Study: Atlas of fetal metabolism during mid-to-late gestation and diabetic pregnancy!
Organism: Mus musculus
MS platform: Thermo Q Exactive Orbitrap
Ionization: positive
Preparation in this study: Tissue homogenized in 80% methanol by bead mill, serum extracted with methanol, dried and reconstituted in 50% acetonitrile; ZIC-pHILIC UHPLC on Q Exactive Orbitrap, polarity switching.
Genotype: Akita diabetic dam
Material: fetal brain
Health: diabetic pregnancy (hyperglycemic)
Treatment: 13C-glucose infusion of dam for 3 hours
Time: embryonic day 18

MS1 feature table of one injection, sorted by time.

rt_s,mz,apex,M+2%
11,212.1795,3.5e4,-
11,167.1540,2.0e4,-
21,212.0750,9.4e3,-
24,171.1043,4.9e3,-
24,255.0686,3.7e3,-
28,138.0912,4.1e3,-
31,239.2362,4.8e3,-
31,89.0713,4.4e3,-
35,230.1171,4.5e3,-
35,243.1949,3.8e3,-
41,157.1697,4.8e4,-
41,299.2573,4.6e3,-
41,181.1220,3.9e3,-
41,175.1074,3.9e3,-
45,212.1249,3.2e4,-
45,104.0593,7.6e3,-
45,120.0808,3.9e3,-
48,212.1394,1.3e4,-
48,200.9677,4.6e3,-
48,135.0803,4.3e3,-
48,161.1170,4.2e3,-
52,212.1189,1.2e4,-
52,216.1955,4.8e3,-
52,213.1322,4.8e3,-
52,165.0675,4.6e3,-
52,167.0813,4.6e3,-
52,380.3359,4.4e3,-
52,211.1438,4.4e3,-
52,147.1126,4.3e3,-
55,627.1141,5.2e3,-
55,234.1158,4.8e3,-
55,241.1442,4.2e3,-
59,212.0127,6.7e4,-
59,212.1798,2.7e4,-
59,233.9810,5.3e3,-
59,167.1469,4.6e3,-
59,382.0395,4.3e3,-
59,240.1224,4.0e3,-
62,104.0673,4.9e3,-
62,225.1955,4.8e3,-
65,194.1287,4.6e3,-
65,166.0497,4.5e3,-
69,91.0546,5.2e3,-
69,422.1829,4.5e3,-
72,104.0826,8.4e3,-
76,212.0715,1.5e4,-
76,405.1983,1.2e4,-
76,243.1374,9.5e3,-
76,335.1568,6.0e3,-
79,315.1575,1.3e5,-
82,212.0600,8.3e4,-
82,212.1750,7.8e4,-
85,672.3412,2.3e5,-
85,834.5277,1.3e5,-
88,384.7710,2.2e5,-
88,447.3462,2.1e5,-
88,740.5206,2.0e5,-
88,391.2835,1.9e5,-
88,724.5267,1.8e5,-
88,89.8419,1.8e5,-
88,854.5673,1.7e5,-
88,89.7294,1.7e5,-
88,838.6245,1.6e5,-
88,441.7870,1.3e5,-
88,87.3992,1.2e5,-
88,90.0659,1.2e5,-
91,408.3677,2.3e5,-
91,84.3961,2.2e5,-
91,370.2767,2.2e5,-
91,78.6149,2.2e5,-
91,742.5529,2.1e5,-
91,87.0628,2.1e5,-
91,526.4304,2.0e5,-
91,468.3887,1.9e5,-
91,794.6028,1.6e5,-
91,91.2859,1.6e5,-
91,81.6169,1.6e5,-
91,762.5038,1.5e5,-
91,512.4156,1.4e5,-
91,726.5053,1.3e5,-
91,85.5072,1.3e5,-
91,388.3418,1.1e5,-
91,84.7315,1.1e5,-
91,81.7295,1.0e5,-
91,247.2332,8.6e4,-
94,184.1693,2.4e5,-
94,568.5826,2.4e5,-
94,729.5893,2.3e5,-
94,424.3623,2.3e5,-
94,718.5723,2.2e5,-
94,81.6180,2.0e5,-
94,564.4155,2.0e5,-
94,485.2892,1.9e5,-
94,496.4197,1.8e5,-
94,293.1902,1.8e5,-
94,570.4564,1.7e5,-
94,563.3913,1.7e5,-
94,304.2477,1.6e5,-
94,280.1989,1.6e5,-
94,240.2315,1.5e5,-
94,299.3622,1.5e5,-
94,744.5536,1.4e5,-
94,452.3941,1.4e5,-
94,299.1682,1.4e5,-
94,752.5162,1.3e5,-
94,78.3910,1.3e5,-
94,256.3080,1.3e5,-
94,551.5499,1.2e5,-
94,433.3298,1.1e5,-
94,540.4458,1.1e5,-
94,614.4816,1.1e5,-
94,744.5883,1.0e5,-
94,128.1069,9.6e4,-
97,71.0852,2.3e5,-
97,589.5654,2.3e5,-
97,149.0230,2.1e5,-
97,283.3363,1.8e5,-
97,344.2610,1.8e5,-
97,720.5509,1.7e5,-
97,300.2894,1.6e5,-
97,70.0651,1.6e5,-
97,226.2162,1.5e5,-
97,380.3364,1.4e5,-
97,228.1954,1.4e5,-
97,306.2992,1.4e5,-
97,256.1546,1.4e5,-
97,256.2202,1.3e5,-
97,70.8198,1.3e5,-
97,311.3048,1.2e5,-
97,135.0802,1.2e5,-
97,210.1849,1.2e5,-
97,296.2942,1.1e5,-
100,175.0962,1.6e5,-
100,304.1744,1.6e5,-
103,326.2316,2.2e5,-
103,72.0440,2.1e5,-
103,483.4879,1.8e5,-
103,332.2790,1.5e5,-
103,280.2929,1.0e5,-
103,81.0694,9.3e4,-
106,251.1849,2.1e5,-
106,272.2578,2.0e5,-
106,109.1013,1.9e5,-
106,283.1169,1.9e5,-
106,107.0704,1.8e5,-
106,436.1957,1.7e5,-
106,438.2970,1.7e5,-
106,426.3571,1.5e5,-
106,256.3726,1.2e5,-
106,97.1004,8.4e4,-
106,177.1118,7.4e4,-
109,155.1063,2.1e5,-
109,309.2261,2.0e5,-
109,172.1693,2.0e5,-
109,166.1435,1.6e5,-
109,200.1641,1.5e5,-
109,204.1050,1.5e5,-
109,230.3399,1.3e5,-
109,207.1587,1.1e5,-
109,118.0651,1.1e5,-
109,158.1537,9.8e4,-
109,169.1220,7.3e4,-
112,469.1741,2.4e5,-
112,210.1485,2.3e5,-
112,244.2267,2.1e5,-
112,282.3389,1.9e5,-
112,221.1645,1.7e5,-
112,243.2063,1.3e5,-
112,544.3388,1.3e5,-
112,245.1857,1.3e5,-
112,520.3385,1.3e5,-
112,282.2071,1.2e5,-
112,226.1798,1.2e5,-
112,266.2051,1.0e5,-
112,180.1015,9.3e4,-
115,158.1173,1.8e5,-
115,292.2115,1.7e5,-
115,221.1695,1.1e5,-
115,183.1014,6.4e4,-
118,231.1698,1.8e5,-
118,239.1750,1.8e5,-
118,198.1487,1.7e5,-
118,256.1650,1.6e5,-
118,246.2421,1.1e5,-
118,186.1121,1.1e5,-
118,228.1590,1.1e5,-
118,218.0839,1.0e5,-
118,185.1169,9.9e4,-
118,270.2787,6.1e4,-
121,176.0737,1.9e5,-
121,242.1745,1.8e5,-
121,246.2170,1.7e5,-
121,185.1280,1.6e5,-
121,216.1592,1.5e5,-
121,229.1541,1.4e5,-
121,121.1012,1.4e5,-
121,217.1544,1.3e5,-
121,167.1063,1.3e5,-
121,143.1064,1.3e5,-
121,203.1386,6.6e4,-
121,125.0960,6.3e4,-
124,383.3260,1.5e5,-
124,194.1172,1.5e5,-
124,144.1017,5.9e4,-
124,383.2166,5.2e4,-
124,101.0712,4.7e4,-
128,146.1173,2.2e5,-
128,192.1273,1.7e5,-
128,125.0709,8.9e4,-
128,222.0791,8.1e4,-
128,275.1054,5.1e4,-
131,462.2969,1.2e5,-
131,151.0963,9.0e4,-
131,197.0933,8.8e4,-
131,251.1023,8.4e4,-
131,283.2277,7.4e4,-
131,212.1042,6.7e4,-
131,162.1123,5.4e4,-
134,208.1542,1.7e5,-
134,130.0862,1.1e5,-
134,282.2392,6.6e4,-
134,193.1174,4.0e4,-
134,246.1332,3.3e4,-
137,173.1283,1.9e5,-
137,282.2326,1.1e5,-
137,579.3678,9.1e4,-
137,164.0667,6.5e4,-
137,177.0318,5.2e4,-
137,134.0810,5.2e4,-
137,445.1640,5.2e4,-
137,171.1203,5.0e4,-
137,180.0652,4.2e4,-
137,189.1312,4.1e4,-
137,203.1274,3.2e4,-
137,169.0970,2.8e4,-
137,304.2111,2.2e4,-
140,212.1273,1.1e5,-
140,156.1017,8.9e4,-
140,136.0615,8.8e4,-
140,212.0835,8.0e4,-
140,212.1054,7.0e4,-
140,132.1019,6.0e4,-
140,202.0528,4.5e4,-
140,200.1278,3.4e4,-
140,296.0982,2.4e4,-
143,509.1837,1.0e5,-
143,86.0605,7.5e4,-
143,277.1180,4.3e4,-
143,207.1238,3.9e4,-
143,83.0608,2.2e4,-
143,189.1483,2.1e4,-
146,246.1695,1.5e5,-
146,142.0861,4.0e4,-
146,155.0813,3.4e4,-
146,214.2525,2.3e4,-
146,102.0916,2.3e4,-
146,128.9535,2.2e4,-
150,160.0966,1.3e5,-
150,150.0383,8.1e4,-
150,127.0502,7.7e4,-
150,243.0971,7.5e4,-
150,150.0581,6.8e4,-
150,159.1126,5.5e4,-
150,190.0496,4.9e4,-
150,223.1171,4.3e4,-
150,148.0903,2.0e4,-
153,404.3263,8.5e4,-
153,124.0524,5.8e4,-
153,154.0496,5.4e4,-
153,476.1663,4.9e4,-
153,233.1493,3.3e4,-
153,609.3437,3.1e4,-
153,265.0790,3.0e4,-
153,136.0391,2.9e4,-
153,150.0493,2.0e4,-
153,104.0991,1.5e4,-
156,146.9802,1.1e5,-
156,123.0402,1.1e5,-
156,123.0600,6.8e4,-
156,102.0553,6.1e4,-
156,161.0919,4.9e4,-
156,148.0607,2.1e4,-
156,124.0968,1.9e4,-
156,177.0657,1.8e4,-
156,239.1056,1.8e4,-
159,123.0182,7.5e4,-
159,170.0922,3.9e4,-
159,176.1279,2.4e4,-
162,149.0459,1.0e5,-
162,304.2991,4.0e4,-
162,244.9971,2.1e4,-
162,199.1075,2.0e4,-
162,146.1650,1.7e4,-
162,104.0593,1.4e4,-
162,286.0233,1.3e4,-
166,309.3256,1.8e5,-
166,176.0374,1.2e5,-
166,262.0235,8.4e4,-
166,147.0763,5.9e4,-
166,274.1758,2.4e4,-
166,100.0218,1.7e4,-
166,147.0263,1.6e4,-
166,173.0806,1.5e4,-
166,224.1279,1.3e4,-
166,281.1491,1.1e4,-
169,234.1332,9.2e4,-
169,212.0865,8.2e4,-
169,115.0504,5.2e4,-
169,236.0725,4.6e4,-
169,209.0686,4.3e4,-
169,123.0715,4.0e4,-
169,280.1284,2.1e4,-
169,110.0715,1.0e4,-
172,148.1330,7.3e4,-
172,271.0741,3.3e4,-
172,145.9795,3.2e4,-
172,316.1611,2.9e4,-
172,251.0964,2.5e4,-
172,146.0455,2.3e4,-
172,159.0139,2.2e4,-
172,89.1078,2.1e4,-
172,104.0427,1.8e4,-
172,236.1671,1.4e4,-
175,212.0604,1.0e5,-
175,380.0861,8.4e4,-
175,189.1232,7.9e4,-
175,212.0154,6.5e4,-
175,204.0324,4.6e4,-
175,146.0078,3.0e4,-
175,212.1363,2.7e4,-
175,145.9813,2.2e4,-
175,297.1439,2.2e4,-
175,146.0326,1.9e4,-
175,145.0970,1.6e4,-
175,275.0906,1.6e4,-
175,233.0918,1.5e4,-
179,168.0653,7.7e4,-
179,154.0608,3.8e4,-
179,305.0850,3.2e4,-
179,256.0583,2.7e4,-
179,146.0734,2.2e4,-
179,109.0320,2.2e4,-
179,386.1661,1.8e4,-
179,118.1225,1.3e4,-
179,117.0548,1.2e4,-
179,194.0479,1.1e4,-
182,286.1027,1.1e5,-
182,282.2291,4.6e4,-
182,240.1015,3.7e4,-
182,219.0182,3.0e4,-
182,181.0526,2.8e4,-
182,462.1504,2.2e4,-
182,836.5415,2.0e4,-
182,269.1602,2.0e4,-
182,146.0473,1.6e4,-
182,261.1441,1.5e4,-
182,208.0637,1.3e4,-
182,304.2475,1.3e4,-
182,227.2114,1.2e4,-
182,294.1442,1.1e4,-
182,289.1388,1.1e4,-
185,281.2946,1.4e5,-
185,164.0374,1.0e5,-
185,260.1600,4.2e4,-
185,377.1448,3.6e4,-
185,168.1017,3.3e4,-
185,113.0712,2.7e4,-
185,229.0815,2.1e4,-
185,160.0425,1.5e4,-
185,122.0272,1.1e4,-
188,206.0809,2.2e5,-
188,151.0613,1.5e5,-
188,312.1295,1.3e5,-
188,219.1336,1.1e5,-
188,254.1017,6.2e4,-
188,282.1504,5.9e4,-
188,180.0873,2.2e4,-
188,170.0809,1.8e4,-
188,171.0881,1.3e4,-
188,247.1287,1.3e4,-
188,180.0442,1.3e4,-
188,311.3048,1.2e4,-
188,211.1439,1.0e4,-
192,212.1307,7.4e4,-
192,282.3321,5.3e4,-
192,169.0606,3.4e4,-
192,232.1174,1.6e4,-
192,150.1204,1.5e4,-
192,225.0899,1.4e4,-
192,282.2125,1.3e4,-
192,97.9917,1.0e4,-
195,220.0824,1.0e5,-
195,290.2683,1.6e4,-
195,274.2735,1.3e4,-
195,166.0441,1.3e4,-
195,388.1956,1.2e4,-
195,396.9152,1.2e4,-
198,113.0348,9.3e4,-
198,276.1800,5.5e4,-
198,150.1123,5.3e4,-
